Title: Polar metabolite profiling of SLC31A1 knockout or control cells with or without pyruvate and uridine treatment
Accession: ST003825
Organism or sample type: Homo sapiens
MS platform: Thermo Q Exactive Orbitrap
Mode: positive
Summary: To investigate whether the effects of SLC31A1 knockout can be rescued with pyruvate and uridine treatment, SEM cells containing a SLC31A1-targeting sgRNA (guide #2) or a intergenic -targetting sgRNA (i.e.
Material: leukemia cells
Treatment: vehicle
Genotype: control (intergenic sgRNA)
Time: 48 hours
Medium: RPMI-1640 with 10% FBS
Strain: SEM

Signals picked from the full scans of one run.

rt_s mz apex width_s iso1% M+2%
494 330.128 5.6e4 28 - -
494 318.117 5.2e4 15 - -
494 344.096 5.1e4 9 - -
494 246.108 4.3e4 8 - -
496 314.084 1.0e5 17 - -
496 322.105 8.3e4 9 - -
496 563.107 6.3e4 8 - -
497 247.140 3.5e5 17 - -
497 396.112 1.5e5 28 - -
497 387.089 1.1e5 54 - -
497 340.076 9.2e4 12 - -
497 346.112 7.9e4 84 - -
497 384.102 6.5e4 11 - -
497 363.031 6.0e4 12 - -
497 269.106 5.1e4 8 - -
499 347.057 3.1e5 21 - -
499 349.123 1.0e5 18 - -
499 186.059 6.3e4 6 - -
499 182.033 6.0e4 24 - -
499 434.096 4.9e4 21 - -
501 405.099 2.0e5 31 - -
501 231.047 1.8e5 9 - -
501 584.144 1.4e5 14 - -
501 628.130 6.6e4 12 - -
502 398.127 1.7e5 55 - -
502 288.070 1.5e5 28 - -
502 191.102 1.2e5 16 - -
502 205.118 1.0e5 11 - -
502 431.057 1.0e5 15 - -
502 346.123 5.4e4 11 - -
502 456.070 5.4e4 28 - -
502 205.082 5.2e4 12 - -
504 197.056 1.4e5 18 - -
504 431.078 1.2e5 27 - -
504 444.134 1.0e5 21 - -
504 228.050 7.5e4 27 - -
504 274.056 6.3e4 6 - -
504 187.108 5.7e4 12 - -
505 310.112 3.4e5 15 - -
505 512.160 2.0e5 12 - -
505 332.095 1.9e5 18 - -
505 218.113 1.2e5 25 - -
505 328.103 1.2e5 16 - -
505 595.112 1.1e5 18 - -
505 412.144 9.9e4 12 - -
505 338.097 4.4e4 9 - -
505 115.050 3.8e4 6 - -
507 196.073 3.4e5 19 - -
507 78.067 3.2e5 12 - -
507 274.092 3.0e5 22 - -
507 292.102 2.2e5 69 - -
507 556.148 1.2e5 18 - -
507 460.145 1.0e5 7 - -
507 124.073 9.6e4 12 - -
507 528.156 8.0e4 7 - -
507 456.134 7.2e4 7 - -
507 530.171 6.8e4 9 - -
507 199.060 5.0e4 10 - -
507 484.165 4.0e4 15 - -
508 107.065 3.5e5 12 - -
508 333.059 1.1e5 12 - -
508 211.019 9.5e4 13 - -
508 401.212 8.8e4 19 - -
508 180.113 6.9e4 10 - -
508 88.112 6.8e4 19 - -
508 159.185 6.8e4 37 - -
509 524.160 3.2e5 10 20 -
509 363.069 2.6e5 10 - -
509 358.114 2.2e5 10 - -
509 196.064 1.4e5 9 - -
509 322.123 1.1e5 6 - -
509 293.010 9.2e4 13 - -
509 177.160 7.9e4 28 - -
509 288.055 7.1e4 13 - -
509 379.043 7.0e4 10 - -
509 721.501 6.1e4 19 - -
509 482.149 5.4e4 10 - -
509 281.105 5.0e4 22 - -
509 270.148 4.7e4 16 - -
509 294.054 4.5e4 13 - -
509 460.202 4.1e4 10 - -
511 394.132 1.9e5 15 - -
511 568.148 1.8e5 12 31 -
511 542.172 1.2e5 12 - -
511 540.156 1.2e5 9 - -
511 143.154 1.1e5 113 - -
511 306.098 1.1e5 13 - -
511 472.145 9.3e4 9 - -
511 279.158 8.8e4 37 - -
511 455.121 7.0e4 25 - -
511 101.060 6.4e4 30 - -
511 385.051 6.2e4 6 - -
511 161.092 6.2e4 21 - -
511 313.143 6.1e4 21 - -
511 117.076 6.0e4 10 - -
512 176.092 3.1e5 10 - -
512 164.091 3.0e5 21 - -
512 424.144 1.6e5 15 - -
512 157.074 1.6e5 9 - -
512 375.197 1.3e5 16 - -
512 332.146 8.3e4 13 - -
512 510.144 8.1e4 15 - -
512 498.144 6.0e4 13 - -
512 154.044 5.4e4 28 - -
512 171.186 5.4e4 9 - -
514 294.109 3.2e5 12 - -
514 98.984 1.4e5 6 - -
514 86.096 1.1e5 9 - -
514 505.118 7.6e4 12 - -
514 71.072 7.6e4 12 - -
514 158.165 6.9e4 22 - -
514 444.378 6.1e4 21 - -
514 161.165 6.1e4 27 - -
514 294.089 5.7e4 13 - -
514 387.053 4.9e4 7 - -
515 135.095 4.0e5 12 - -
515 189.196 4.0e5 39 - -
515 175.072 1.8e5 13 - -
515 133.074 1.5e5 12 - -
515 258.136 1.0e5 10 - -
515 87.063 8.7e4 13 - -
515 115.123 8.5e4 37 - -
515 526.139 7.6e4 12 - -
515 138.091 5.0e4 13 - -
517 463.088 1.7e5 16 - -
517 258.087 1.6e5 7 - -
517 371.040 8.3e4 12 - -
517 296.065 8.0e4 6 - -
517 95.060 6.1e4 28 - -
517 558.163 5.9e4 9 - -
518 251.124 3.9e5 13 - -
518 257.997 2.7e5 16 - -
518 164.067 2.7e5 30 - -
518 362.083 1.5e5 7 - -
518 432.142 1.2e5 6 - -
518 441.193 1.1e5 10 - -
518 284.106 1.0e5 7 - -
520 86.096 2.3e5 9 - -
520 123.040 1.6e5 33 - -
520 365.070 1.4e5 22 - -
520 287.076 1.1e5 24 - -
520 202.180 5.8e4 24 - -
520 213.160 5.3e4 19 - -
521 71.073 1.6e5 16 - -
521 290.134 1.4e5 15 - -
521 350.107 1.1e5 19 - -
521 447.111 1.1e5 46 - -
521 233.113 1.1e5 25 - -
521 205.082 1.0e5 16 - -
521 389.028 9.6e4 6 - -
521 131.082 7.8e4 12 - -
523 373.053 3.0e5 9 - -
523 333.064 2.7e5 19 - -
523 230.078 2.1e5 10 - -
523 230.027 2.0e5 12 - -
523 367.037 1.9e5 19 - -
523 279.071 1.7e5 16 - -
523 480.114 1.5e5 16 - -
523 127.020 1.5e5 7 - -
523 282.081 1.3e5 24 - -
523 320.096 1.2e5 18 - -
523 146.165 1.1e5 54 - -
523 379.133 1.1e5 12 - -
523 378.101 9.1e4 46 - -
523 361.075 7.8e4 10 - -
524 319.063 3.6e5 21 - -
524 148.004 3.3e5 13 - -
524 296.097 3.0e5 91 - -
524 261.059 2.9e5 13 - -
524 312.092 1.9e5 24 - -
524 333.101 1.8e5 21 - -
524 315.068 1.6e5 16 - -
524 143.048 1.6e5 19 - -
524 243.050 1.0e5 21 - -
524 401.068 1.0e5 27 - -
524 214.032 9.8e4 9 - -
524 234.061 9.6e4 13 - -
524 450.104 9.2e4 6 - -
524 215.055 8.9e4 13 - -
524 273.018 7.8e4 9 - -
524 119.045 5.6e4 18 - -
526 275.076 3.9e5 15 14 -
526 291.068 3.7e5 15 - -
526 486.071 3.4e5 19 - -
526 168.011 3.4e5 12 - -
526 260.076 3.0e5 16 - -
526 264.071 2.2e5 13 - -
526 773.069 2.0e5 9 - -
526 289.054 2.0e5 18 - -
526 156.029 2.0e5 16 - -
526 523.047 1.8e5 7 - -
526 284.097 1.8e5 15 - -
526 233.065 1.6e5 12 - -
526 127.021 1.6e5 7 - -
526 398.031 1.5e5 12 - -
526 285.057 1.4e5 15 - -
526 242.066 1.4e5 15 - -
526 276.090 1.3e5 24 - -
526 420.084 1.2e5 33 - -
526 208.045 1.2e5 25 - -
526 398.016 1.1e5 16 - -
526 211.071 9.2e4 25 - -
526 310.039 7.1e4 9 - -
526 386.128 6.2e4 16 - -
526 460.077 6.1e4 13 - -
527 248.076 3.9e5 22 - -
527 351.009 3.7e5 12 - -
527 199.021 3.5e5 16 - -
527 324.091 3.1e5 15 - -
527 249.060 2.9e5 13 - -
527 303.081 2.7e5 15 - -
527 292.113 2.5e5 18 - -
527 306.081 2.3e5 18 - -
527 72.080 2.0e5 6 - -
527 307.065 1.8e5 18 - -
527 501.066 1.7e5 9 - -
527 146.980 1.4e5 22 - -
527 267.118 1.3e5 24 - -
527 273.072 1.3e5 24 - -
527 154.050 1.2e5 12 - -
527 436.107 1.2e5 31 - -
527 458.085 1.1e5 33 - -
527 552.101 1.1e5 10 - -
527 108.011 1.0e5 13 - -
527 318.092 9.9e4 12 - -
527 377.070 9.5e4 45 - -
527 405.112 8.1e4 15 - -
527 403.096 7.5e4 15 - -
527 387.102 6.8e4 7 - -
527 274.056 6.7e4 7 - -
529 291.082 3.2e5 24 - -
529 144.982 3.0e5 49 - -
529 95.013 2.8e5 16 - -
529 433.107 2.4e5 37 - -
529 255.016 1.8e5 16 - -
529 314.107 1.7e5 18 - -
529 405.207 1.4e5 12 - -
529 491.100 9.7e4 10 - -
529 245.113 8.0e4 13 - -
529 271.043 7.9e4 35 - -
530 294.101 3.6e5 27 - -
530 218.066 3.0e5 21 - -
530 394.077 2.9e5 21 - -
530 374.129 2.0e5 12 - -
530 584.067 1.8e5 10 - -
530 258.054 1.6e5 25 - -
530 128.034 1.4e5 38 - -
530 176.055 1.3e5 37 - -
530 435.018 1.3e5 18 - -
530 414.059 1.2e5 13 - -
530 486.144 1.1e5 21 - -
530 393.081 1.0e5 21 - -
530 101.016 9.6e4 13 - -
530 318.080 8.9e4 13 - -
530 406.096 8.6e4 10 - -
530 305.049 8.4e4 19 - -
530 196.060 8.3e4 24 - -
530 458.100 8.2e4 13 - -
530 101.060 8.1e4 12 - -
530 146.081 7.9e4 10 - -
530 277.074 7.3e4 16 - -
530 362.020 6.5e4 7 - -
532 399.011 3.6e5 24 - -
532 206.066 3.0e5 16 - -
532 288.069 2.8e5 16 - -
532 693.129 1.5e5 34 - -
532 303.069 1.3e5 44 - -
532 171.055 1.1e5 13 - -
532 92.016 1.0e5 10 - -
532 322.095 7.7e4 15 - -
532 429.141 7.5e4 15 - -
533 72.080 4.1e5 6 - -
533 97.026 2.7e5 10 - -
533 270.054 1.8e5 18 - -
533 531.092 1.8e5 13 - -
533 87.016 1.6e5 10 - -
533 159.029 1.3e5 24 - -
533 137.059 1.2e5 10 - -
533 126.055 1.2e5 16 - -
533 598.098 1.1e5 10 - -
533 175.043 9.6e4 10 - -
533 286.113 9.3e4 18 - -
533 389.069 9.3e4 22 - -
533 219.061 8.9e4 9 - -
533 182.058 8.6e4 6 - -
533 413.036 8.4e4 13 - -
535 98.984 2.9e5 21 - -
535 181.097 2.9e5 30 - -
535 370.051 2.4e5 19 - -
535 347.096 2.4e5 16 - -
535 695.127 1.8e5 13 - -
535 248.035 1.7e5 12 - -
535 276.998 1.6e5 16 - -
535 146.045 1.5e5 19 - -
535 376.041 1.1e5 15 - -
535 266.106 1.1e5 25 - -
535 359.058 7.4e4 57 - -
536 130.064 1.8e5 10 - -
536 375.051 1.3e5 19 - -
536 366.101 1.3e5 15 - -
536 430.063 1.3e5 15 - -
536 442.117 1.2e5 35 - -
536 551.073 1.0e5 10 - -
538 85.052 2.5e5 9 - -
538 408.112 2.1e5 25 - -
538 429.058 1.7e5 22 - -
538 327.070 1.6e5 24 - -
538 414.123 1.3e5 52 - -
538 320.060 1.1e5 10 - -
539 375.039 4.0e5 25 - -
539 848.125 2.8e5 9 - -
539 410.072 2.5e5 18 - -
539 102.128 2.2e5 40 - -
539 73.789 2.0e5 7 - -
539 391.017 1.5e5 25 - -
539 789.124 1.4e5 7 - -
539 567.049 1.3e5 15 - -
539 460.053 1.2e5 28 - -
539 200.068 9.6e4 13 - -
541 158.154 3.3e5 25 - -
541 347.058 2.6e5 35 - -
541 112.039 1.6e5 44 - -
541 216.063 1.2e5 6 - -
541 259.092 1.1e5 46 - -
541 172.073 1.1e5 12 - -
541 507.125 9.8e4 16 - -
541 447.072 9.1e4 12 - -
541 231.049 8.4e4 21 - -
541 381.101 7.4e4 16 - -
542 130.009 3.6e5 19 - -
542 73.790 2.5e5 7 - -
542 147.028 2.3e5 19 - -
542 130.065 2.1e5 7 - -
542 539.172 1.5e5 6 - -
542 113.023 1.2e5 30 - -
542 178.122 1.1e5 15 - -
542 416.087 1.0e5 19 - -
542 140.126 9.2e4 28 - -
542 421.334 8.8e4 30 - -
542 169.059 7.8e4 12 - -
544 134.058 2.9e5 13 - -
544 428.138 2.7e5 58 - -
544 281.061 2.5e5 40 - -
544 686.091 1.2e5 9 - -
544 147.088 1.2e5 12 - -
544 330.064 1.2e5 16 - -
544 299.072 1.1e5 19 - -
544 309.092 1.1e5 12 - -
544 381.112 1.1e5 21 - -
545 123.055 3.9e5 19 - -
545 147.071 3.8e5 16 - -
545 157.061 3.5e5 13 - -
545 155.043 3.0e5 9 - -
545 245.076 3.0e5 18 - -
545 543.167 2.8e5 13 - -
545 492.114 2.4e5 10 - -
545 457.129 1.7e5 10 - -
545 424.107 1.2e5 18 - -
545 231.061 1.2e5 9 - -
545 369.052 1.1e5 22 - -
545 137.071 1.1e5 21 - -
545 225.039 1.0e5 21 - -
545 279.158 9.6e4 37 - -
545 190.119 9.0e4 13 - -
545 331.064 9.0e4 19 - -
545 190.050 8.8e4 38 - -
545 217.082 8.7e4 25 - -
545 70.029 8.6e4 9 - -
545 366.101 7.7e4 10 - -
545 368.117 6.5e4 10 - -
545 165.066 6.4e4 7 - -
546 321.079 1.1e5 37 - -
546 195.076 1.1e5 25 - -
546 227.066 9.3e4 12 - -
546 361.074 8.9e4 21 - -
546 122.071 8.6e4 19 - -
546 232.101 8.3e4 7 - -
546 513.156 8.3e4 7 - -
546 320.097 7.1e4 16 - -
546 434.110 6.9e4 10 - -
546 400.097 6.5e4 7 - -
546 256.093 6.4e4 13 - -
548 265.111 3.8e5 30 15 -
548 133.101 1.2e5 12 - -
548 235.634 1.2e5 6 - -
548 253.092 1.0e5 16 - -
548 350.107 8.7e4 18 - -
548 449.068 8.5e4 25 - -
549 190.071 3.9e5 13 - -
549 301.052 2.9e5 16 - -
549 303.081 2.8e5 13 - -
549 200.055 2.1e5 21 - -
549 133.057 1.5e5 10 - -
549 339.102 1.4e5 21 - -
549 254.087 1.3e5 13 - -
549 183.076 1.0e5 28 - -
549 318.080 9.9e4 22 - -
549 139.050 7.7e4 33 - -
549 165.113 7.6e4 27 - -
549 360.091 7.0e4 7 - -
